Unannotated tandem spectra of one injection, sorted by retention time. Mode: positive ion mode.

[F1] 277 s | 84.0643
High, above 20% of base peak: m/z 56.0502
Low, below 5%: m/z 67.0549

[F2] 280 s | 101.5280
High, above 20% of base peak: m/z 56.9655	79.0183
Mid, 5-20%: m/z 70.0131	88.0235
Low, below 5%: m/z 59.0610	61.0078	97.9916

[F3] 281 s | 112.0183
High, above 20% of base peak: m/z 77.0133	89.0024	98.0076	56.9655	86.0185
Mid, 5-20%: m/z 68.0081	61.0402	84.0812	81.0385

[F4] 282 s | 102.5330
High, above 20% of base peak: m/z 56.9655	79.0184	88.0235
Mid, 5-20%: m/z 70.0131
Low, below 5%: m/z 97.0289

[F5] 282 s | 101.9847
High, above 20% of base peak: m/z 56.9655	79.0184	88.0235
Mid, 5-20%: m/z 70.0131

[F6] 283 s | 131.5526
High, above 20% of base peak: m/z 122.0193	86.0969	99.0036
Mid, 5-20%: m/z 97.0079	78.9976
Low, below 5%: m/z 80.9930	104.0089	69.0704	120.0236	60.9871

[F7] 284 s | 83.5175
High, above 20% of base peak: m/z 56.0502	71.0388
Mid, 5-20%: m/z 75.9234

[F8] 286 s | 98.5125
High, above 20% of base peak: m/z 56.9655
Low, below 5%: m/z 70.0659

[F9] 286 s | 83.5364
High, above 20% of base peak: m/z 56.0502
Mid, 5-20%: m/z 62.5931

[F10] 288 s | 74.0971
High, above 20% of base peak: m/z 74.0970	56.0502
Mid, 5-20%: m/z 57.0342
Low, below 5%: m/z 57.0706	69.0227	62.0824

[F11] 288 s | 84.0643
High, above 20% of base peak: m/z 56.0502
Low, below 5%: m/z 67.0546

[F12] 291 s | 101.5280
High, above 20% of base peak: m/z 56.9655	79.0183
Mid, 5-20%: m/z 70.0131	88.0235
Low, below 5%: m/z 59.0610	61.0078	97.9916

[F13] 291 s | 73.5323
High, above 20% of base peak: m/z 56.0502	57.0343	70.7672
Mid, 5-20%: m/z 64.0020

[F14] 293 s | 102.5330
High, above 20% of base peak: m/z 56.9655	79.0184
Mid, 5-20%: m/z 88.0236	70.0131

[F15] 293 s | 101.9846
High, above 20% of base peak: m/z 56.9655	79.0184
Mid, 5-20%: m/z 88.0236	70.0131

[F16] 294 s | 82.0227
High, above 20% of base peak: m/z 56.9655
Mid, 5-20%: m/z 70.4826	67.5105	76.5157
Low, below 5%: m/z 79.0183	58.5054	52.5627

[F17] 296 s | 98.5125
High, above 20% of base peak: m/z 56.9655
Low, below 5%: m/z 70.0657	71.0873

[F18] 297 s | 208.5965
High, above 20% of base peak: m/z 84.9601	143.9967
Mid, 5-20%: m/z 125.9862	102.9705	56.9655	83.0860	167.0127
Low, below 5%: m/z 69.0705	120.9810	55.0549	175.0275	111.1169	57.0706	203.0591	198.0441	162.0070	97.1015	184.9696

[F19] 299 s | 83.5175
High, above 20% of base peak: m/z 56.0501	50.4403	50.1636

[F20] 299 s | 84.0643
High, above 20% of base peak: m/z 56.0502

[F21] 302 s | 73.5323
High, above 20% of base peak: m/z 56.0502	57.0343
Mid, 5-20%: m/z 71.7924	57.0705	55.0548	68.3841	63.5467	57.5626	54.6746

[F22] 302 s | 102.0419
High, above 20% of base peak: m/z 56.9655	79.0184	88.0235
Mid, 5-20%: m/z 70.0132
Low, below 5%: m/z 61.0079

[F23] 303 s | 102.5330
High, above 20% of base peak: m/z 56.9655	79.0184
Mid, 5-20%: m/z 88.0235	70.0131
Low, below 5%: m/z 89.0219	58.0632

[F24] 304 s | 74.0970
High, above 20% of base peak: m/z 74.0970	56.0502
Mid, 5-20%: m/z 57.0342
Low, below 5%: m/z 57.0706	71.2838	50.9933	66.9062

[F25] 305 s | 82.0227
High, above 20% of base peak: m/z 56.9655
Mid, 5-20%: m/z 67.5105	76.5157
Low, below 5%: m/z 79.0182	62.8757	57.8861

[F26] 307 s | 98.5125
High, above 20% of base peak: m/z 56.9655
Low, below 5%: m/z 70.0657	70.9968

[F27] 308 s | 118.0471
High, above 20% of base peak: m/z 72.0813	59.0736	58.0658
Mid, 5-20%: m/z 55.0550

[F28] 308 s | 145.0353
High, above 20% of base peak: m/z 122.0193
Mid, 5-20%: m/z 145.0352	97.0079	78.9975	121.9662
Low, below 5%: m/z 60.9872	104.0088	84.9601	140.0297	62.9296	120.0238	99.0036	80.9931

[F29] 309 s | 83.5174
High, above 20% of base peak: m/z 56.0502	72.1720	59.5346	66.7096	70.8797	67.2460	58.3845	70.2075	70.1066	55.3166	55.8856
Mid, 5-20%: m/z 57.4819

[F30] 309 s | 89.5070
High, above 20% of base peak: m/z 72.0813
Mid, 5-20%: m/z 72.0452	70.0657	61.0291

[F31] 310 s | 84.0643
High, above 20% of base peak: m/z 56.0502
Low, below 5%: m/z 57.0708

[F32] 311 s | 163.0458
High, above 20% of base peak: m/z 140.0297	163.0457
Mid, 5-20%: m/z 139.9821	116.9663	138.0341	122.0193	80.9456	84.9601
Low, below 5%: m/z 105.0339	98.9561	79.0550

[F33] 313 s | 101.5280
High, above 20% of base peak: m/z 56.9655	79.0183
Mid, 5-20%: m/z 70.0131	88.0235
Low, below 5%: m/z 59.0610	61.0078	97.9916

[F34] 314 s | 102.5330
High, above 20% of base peak: m/z 56.9655	79.0184
Mid, 5-20%: m/z 88.0235	70.0131

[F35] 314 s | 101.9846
High, above 20% of base peak: m/z 56.9655	79.0184	88.0235
Mid, 5-20%: m/z 70.0131

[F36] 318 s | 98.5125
High, above 20% of base peak: m/z 56.9655
Low, below 5%: m/z 57.0454	70.0657	70.9972

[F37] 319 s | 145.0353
High, above 20% of base peak: m/z 122.0193
Mid, 5-20%: m/z 145.0352	97.0079	78.9976	121.9663
Low, below 5%: m/z 60.9872	104.0089	140.0298	62.9297	84.9601	120.0237	99.0036	80.9932

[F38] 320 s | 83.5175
High, above 20% of base peak: m/z 70.8334	56.0502

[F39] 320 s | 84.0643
High, above 20% of base peak: m/z 56.0502
Low, below 5%: m/z 55.0551	67.0548

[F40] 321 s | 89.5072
High, above 20% of base peak: m/z 72.0813
Mid, 5-20%: m/z 72.0450
Low, below 5%: m/z 61.0290	71.0692

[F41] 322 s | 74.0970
High, above 20% of base peak: m/z 74.0970	56.0502
Mid, 5-20%: m/z 57.0342
Low, below 5%: m/z 57.0707	57.0455

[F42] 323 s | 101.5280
High, above 20% of base peak: m/z 56.9655	79.0183
Mid, 5-20%: m/z 70.0131	88.0235
Low, below 5%: m/z 59.0610	61.0078	97.9916

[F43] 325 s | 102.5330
High, above 20% of base peak: m/z 56.9655	79.0184
Mid, 5-20%: m/z 88.0236	70.0132

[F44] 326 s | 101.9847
High, above 20% of base peak: m/z 56.9655	79.0184	88.0235
Mid, 5-20%: m/z 70.0132

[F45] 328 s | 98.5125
High, above 20% of base peak: m/z 56.9655
Low, below 5%: m/z 70.0659	56.0502

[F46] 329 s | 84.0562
High, above 20% of base peak: m/z 56.0502	84.0559
Low, below 5%: m/z 67.0547

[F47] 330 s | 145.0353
High, above 20% of base peak: m/z 122.0194
Mid, 5-20%: m/z 145.0352	97.0080	121.9663	78.9976
Low, below 5%: m/z 60.9872	104.0089	62.9298	84.9601	140.0300	120.0240	103.9561

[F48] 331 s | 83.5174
High, above 20% of base peak: m/z 56.0502	70.6105	77.7077	73.9048	62.5697

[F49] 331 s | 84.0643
High, above 20% of base peak: m/z 56.0502
Low, below 5%: m/z 55.0549

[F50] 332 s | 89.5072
High, above 20% of base peak: m/z 72.0813
Mid, 5-20%: m/z 72.0450	61.0291	70.0656

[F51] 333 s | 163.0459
High, above 20% of base peak: m/z 140.0297	163.0457
Mid, 5-20%: m/z 139.9822	116.9664	122.0193	80.9455	138.0340	84.9601
Low, below 5%: m/z 105.0338	56.9655	76.9284

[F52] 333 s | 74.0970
High, above 20% of base peak: m/z 74.0970	56.0502
Mid, 5-20%: m/z 57.0342
Low, below 5%: m/z 57.0707	60.8959

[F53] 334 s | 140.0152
High, above 20% of base peak: m/z 74.0969	56.9654
Mid, 5-20%: m/z 116.9720	114.0893
Low, below 5%: m/z 57.9355	69.0509

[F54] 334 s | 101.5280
High, above 20% of base peak: m/z 56.9655	79.0183
Mid, 5-20%: m/z 70.0131	88.0235
Low, below 5%: m/z 59.0610	61.0078	97.9916

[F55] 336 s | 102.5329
High, above 20% of base peak: m/z 56.9655	79.0184
Mid, 5-20%: m/z 88.0235	70.0131

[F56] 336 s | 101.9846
High, above 20% of base peak: m/z 56.9655	79.0184	88.0235
Mid, 5-20%: m/z 70.0131
Low, below 5%: m/z 97.9915

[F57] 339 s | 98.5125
High, above 20% of base peak: m/z 56.9655
Low, below 5%: m/z 70.0656	70.9956	57.0454

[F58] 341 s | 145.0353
High, above 20% of base peak: m/z 122.0194
Mid, 5-20%: m/z 145.0352	97.0080	121.9663	78.9976
Low, below 5%: m/z 104.0090	60.9872	62.9297	84.9603	140.0297	120.0237	103.9559	80.9933

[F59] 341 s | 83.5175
High, above 20% of base peak: m/z 70.1195	56.0502
Mid, 5-20%: m/z 54.4575	57.8031

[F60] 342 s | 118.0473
High, above 20% of base peak: m/z 72.0813	58.0658	59.0736
Mid, 5-20%: m/z 55.0550

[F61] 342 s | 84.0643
High, above 20% of base peak: m/z 56.0502
Low, below 5%: m/z 57.0456	78.0595

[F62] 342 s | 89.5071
High, above 20% of base peak: m/z 72.0814
Mid, 5-20%: m/z 72.0450
Low, below 5%: m/z 61.0292	70.0657

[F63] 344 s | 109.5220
High, above 20% of base peak: m/z 87.0044
Mid, 5-20%: m/z 96.0096	77.9992
Low, below 5%: m/z 86.0068	72.9377	90.9479	67.0550	69.0453	82.0655	98.0140	56.9654

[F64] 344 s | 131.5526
High, above 20% of base peak: m/z 122.0193	86.0968	99.0036
Mid, 5-20%: m/z 97.0079	78.9975
Low, below 5%: m/z 80.9933	104.0091	69.0706	60.9872	120.0236

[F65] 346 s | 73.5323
High, above 20% of base peak: m/z 56.0502	57.0341
Mid, 5-20%: m/z 57.3653	50.9540	58.3987

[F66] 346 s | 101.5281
High, above 20% of base peak: m/z 56.9655	79.0183
Mid, 5-20%: m/z 70.0131	88.0235
Low, below 5%: m/z 59.0610	97.9916	61.0078

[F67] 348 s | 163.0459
High, above 20% of base peak: m/z 140.0297	163.0457
Mid, 5-20%: m/z 139.9820	138.0339	122.0193	116.9663
Low, below 5%: m/z 84.9603	80.9454	105.0339	107.0859	56.9656	123.0799	76.9284

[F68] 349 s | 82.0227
High, above 20% of base peak: m/z 56.9655	67.5105
Mid, 5-20%: m/z 71.1241	79.0184	71.1278	58.5052

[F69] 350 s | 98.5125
High, above 20% of base peak: m/z 56.9655
Low, below 5%: m/z 70.0657	70.9941	57.0455

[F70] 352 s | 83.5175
High, above 20% of base peak: m/z 70.8340	56.0501	53.1163	67.4406
Mid, 5-20%: m/z 73.8596

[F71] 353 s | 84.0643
High, above 20% of base peak: m/z 56.0502
Low, below 5%: m/z 67.0551

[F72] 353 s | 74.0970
High, above 20% of base peak: m/z 74.0970
Mid, 5-20%: m/z 56.0502	57.0342
Low, below 5%: m/z 57.0706	66.0790

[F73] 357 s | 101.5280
High, above 20% of base peak: m/z 56.9655	79.0183
Mid, 5-20%: m/z 88.0235	70.0131
Low, below 5%: m/z 59.0610	97.9916	61.0078

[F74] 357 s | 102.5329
High, above 20% of base peak: m/z 56.9655	79.0184	88.0235
Mid, 5-20%: m/z 70.0130

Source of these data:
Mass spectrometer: Q Exactive Plus
Study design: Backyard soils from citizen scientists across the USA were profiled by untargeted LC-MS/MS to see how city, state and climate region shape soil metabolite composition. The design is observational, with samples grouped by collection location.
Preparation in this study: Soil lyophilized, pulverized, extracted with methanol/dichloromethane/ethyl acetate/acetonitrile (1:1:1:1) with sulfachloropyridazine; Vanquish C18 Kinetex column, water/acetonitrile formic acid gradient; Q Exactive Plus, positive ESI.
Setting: city: Blue Springs
Material: backyard soil
State: MO
Extract: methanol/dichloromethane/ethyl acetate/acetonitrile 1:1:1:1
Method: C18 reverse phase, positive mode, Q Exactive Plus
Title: Universtiy of Oklahoma USA soils 2019
Tags: soil, citizen science
